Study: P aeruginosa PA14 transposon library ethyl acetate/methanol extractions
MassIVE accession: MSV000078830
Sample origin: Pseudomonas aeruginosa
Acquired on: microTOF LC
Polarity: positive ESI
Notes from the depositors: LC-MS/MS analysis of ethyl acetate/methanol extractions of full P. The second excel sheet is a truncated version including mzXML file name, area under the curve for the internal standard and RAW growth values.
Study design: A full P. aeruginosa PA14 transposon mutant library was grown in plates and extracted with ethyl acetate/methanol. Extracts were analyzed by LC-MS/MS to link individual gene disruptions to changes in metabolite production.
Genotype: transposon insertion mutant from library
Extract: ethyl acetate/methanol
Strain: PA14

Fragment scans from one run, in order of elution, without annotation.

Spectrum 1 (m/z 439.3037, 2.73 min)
183.152 999
211.146 973
229.156 294
326.210 222
212.152 138
116.074 120
327.210 111
86.098 97
70.066 89
230.159 85
184.155 79
324.229 64

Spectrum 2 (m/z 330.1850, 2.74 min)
169.101 999
141.107 962
120.080 935
217.138 719
298.158 655
199.114 513
183.111 489
270.168 419
152.094 341
245.132 273
170.097 199
218.134 189
192.043 172
316.168 165
121.083 149
84.043 135
227.120 132
128.068 128

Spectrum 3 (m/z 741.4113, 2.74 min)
230.117 999
512.287 724
337.227 663
484.289 630
183.152 361
365.219 360
252.137 347
155.082 278
245.129 224
594.320 198
513.289 185
231.119 172
120.081 166
302.151 159
440.256 157
485.291 146
497.279 144
217.136 139

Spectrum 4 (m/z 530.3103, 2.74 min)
229.158 999
155.084 404
127.090 288
286.179 183
383.230 126
230.159 114
284.141 94
302.158 87
245.132 83
70.064 78
217.137 76
156.082 65
183.157 55
371.209 46
393.212 42
120.085 41
384.232 40

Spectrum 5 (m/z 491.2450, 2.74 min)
245.131 999
217.135 760
376.169 730
201.108 685
120.085 562
229.103 431
263.142 318
360.201 318
104.057 249
116.073 233
377.174 198
181.102 192
246.132 166
358.162 152
235.149 150
328.162 142
211.095 115
223.087 113

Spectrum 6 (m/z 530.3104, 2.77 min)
229.156 999
155.083 242
127.091 222
383.230 125
286.180 122
230.158 113
217.137 88
284.144 74
120.085 56
183.149 52
245.128 50
337.226 50
274.158 47
287.185 46
393.208 41

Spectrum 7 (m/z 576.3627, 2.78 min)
223.158 999
211.149 749
251.154 708
326.209 562
183.153 481
110.073 393
224.159 224
330.191 176
229.156 166
212.150 164
178.136 157
252.146 150
461.278 150
111.073 148
410.114 120
263.140 106
206.133 97
184.132 90

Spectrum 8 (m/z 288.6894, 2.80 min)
110.074 999
178.133 405
223.157 279
251.155 117
206.126 113
161.105 94
116.073 91
224.160 87
70.064 79
83.062 73
95.063 66
96.042 52
270.190 48
205.114 47
199.138 46
111.073 42
69.049 41
179.128 41

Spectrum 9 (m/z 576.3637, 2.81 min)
251.152 999
223.159 579
211.149 512
183.150 434
326.207 404
178.139 247
439.285 198
252.160 159
110.073 141
128.111 126
461.276 124
229.156 112
433.295 90
482.233 88
70.065 86
138.066 82
223.087 80
226.114 80

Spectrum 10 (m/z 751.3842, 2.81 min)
489.233 999
263.141 551
490.236 471
197.130 388
261.121 361
233.127 268
360.195 262
169.137 217
326.175 204
229.158 188
264.147 178
262.121 167
136.081 151
209.093 138
390.165 130
181.105 126
182.105 124
374.172 118

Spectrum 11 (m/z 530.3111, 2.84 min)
229.158 999
155.084 340
127.090 209
230.159 191
217.138 133
286.179 123
284.144 121
383.231 112
245.132 107
302.152 67
120.084 67
274.156 59
183.152 59
70.067 41

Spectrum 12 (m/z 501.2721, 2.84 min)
230.117 999
213.086 402
183.153 321
337.225 299
155.084 249
245.133 248
233.126 230
252.140 213
229.103 173
217.135 162
261.122 158
390.190 149
204.142 144
301.197 141
224.145 136
136.081 112
231.122 112
184.082 80

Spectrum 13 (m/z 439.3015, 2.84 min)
229.156 999
326.210 851
183.154 258
211.145 161
327.214 133
98.066 86
213.127 83
70.067 79
230.162 68
86.095 62
126.056 61
116.072 60

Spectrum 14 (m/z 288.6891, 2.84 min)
110.073 999
178.136 557
223.158 500
251.155 392
224.159 210
93.046 175
116.079 161
95.066 143
245.171 132
120.084 125
202.082 125
121.041 121
199.085 121
122.074 107
105.057 103
111.076 103
146.026 103
68.052 100

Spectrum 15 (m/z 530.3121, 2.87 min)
229.159 999
155.084 382
127.090 268
230.162 123
284.143 95
302.152 53
274.158 50

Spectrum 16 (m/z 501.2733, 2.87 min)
230.117 999
155.084 379
337.226 326
261.127 269
213.092 216
252.140 172
183.151 170
233.129 165
70.068 145
365.223 144
136.079 138
217.135 122
204.140 118
240.174 107
229.104 106
301.197 90
231.119 83
245.131 82

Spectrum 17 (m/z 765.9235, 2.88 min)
229.158 999
155.085 242
337.226 163
230.152 142
530.298 92
365.219 79
127.090 73
376.223 72
594.321 72
531.299 65
252.136 64
284.143 59
302.150 57
183.146 48
211.145 47
120.083 47
399.198 45
217.135 44

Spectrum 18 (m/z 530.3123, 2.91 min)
229.159 999
155.084 421
127.090 290
230.160 158
284.141 80
70.066 59
120.085 53
217.136 50
302.152 49

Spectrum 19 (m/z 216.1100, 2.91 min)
198.094 999
183.071 609
199.100 336
172.081 324
184.075 249
159.071 158
130.064 149
182.106 144
186.058 144
171.068 132
151.083 93
85.033 90
156.086 90
144.046 88
160.026 85
200.104 85
77.038 80
155.071 80

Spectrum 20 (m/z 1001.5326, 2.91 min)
337.222 999
230.116 773
365.218 630
594.324 361
155.082 360
252.138 254
245.128 235
240.177 194
595.334 191
217.135 181
233.129 178
741.393 154
338.231 145
390.176 136
183.161 130
772.404 124
408.192 117
269.165 116

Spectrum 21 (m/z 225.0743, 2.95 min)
179.063 999
207.061 215
180.064 118
197.077 100
170.064 98
171.060 85
196.091 60
130.038 54
181.080 41

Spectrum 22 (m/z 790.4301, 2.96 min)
383.230 999
229.157 853
530.298 273
136.079 264
261.131 236
155.081 223
384.226 205
233.133 202
286.180 202
390.194 192
485.387 149
252.141 140
287.185 136
270.156 130
394.159 127
685.306 127
233.205 124
393.228 115

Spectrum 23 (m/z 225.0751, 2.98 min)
179.062 999
207.055 382
180.066 172
153.048 88
208.062 83
170.055 73
152.049 51
181.073 49

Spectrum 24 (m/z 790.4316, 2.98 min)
383.230 999
229.157 579
286.179 311
233.131 226
384.236 211
261.127 183
530.295 147
136.078 141
230.159 132
120.083 119
155.085 100
408.196 82
70.065 77
390.177 76
270.143 60
409.197 60
505.255 60
627.356 59

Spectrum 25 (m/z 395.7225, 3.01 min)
136.079 999
217.136 802
245.128 672
120.084 639
261.132 619
233.132 613
229.157 544
70.066 442
155.086 419
234.131 334
290.151 298
119.050 226
302.152 210
127.091 203
318.150 200
137.081 187
152.088 187
169.134 174

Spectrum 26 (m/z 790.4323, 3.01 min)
383.231 999
229.157 540
286.179 283
261.128 194
384.232 168
233.133 166
530.294 133
155.084 111
136.080 102
217.139 95
245.129 81
408.189 66
262.129 57
230.159 55
562.273 43

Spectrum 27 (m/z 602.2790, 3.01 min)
217.136 999
340.133 552
245.131 453
218.135 168
376.201 166
70.068 139
360.191 139
116.077 124
167.081 86
287.106 84
362.191 79
246.133 69
120.072 68
257.093 58
263.149 58
168.088 57
549.142 57
342.149 55

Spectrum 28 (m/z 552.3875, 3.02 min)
229.157 999
211.147 339
183.153 283
324.234 226
230.159 190
86.096 97
306.208 91
342.244 76
126.056 58
155.161 43
341.062 42

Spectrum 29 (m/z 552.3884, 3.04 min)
229.157 999
211.147 458
183.151 323
230.158 110
324.235 105
212.156 94
342.235 69
86.097 60
306.213 59
184.152 54
421.282 45

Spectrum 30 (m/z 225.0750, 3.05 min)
179.063 999
207.061 429
180.066 128
171.062 87
197.072 72
181.082 66
152.052 59
208.054 54
153.048 51
182.078 49
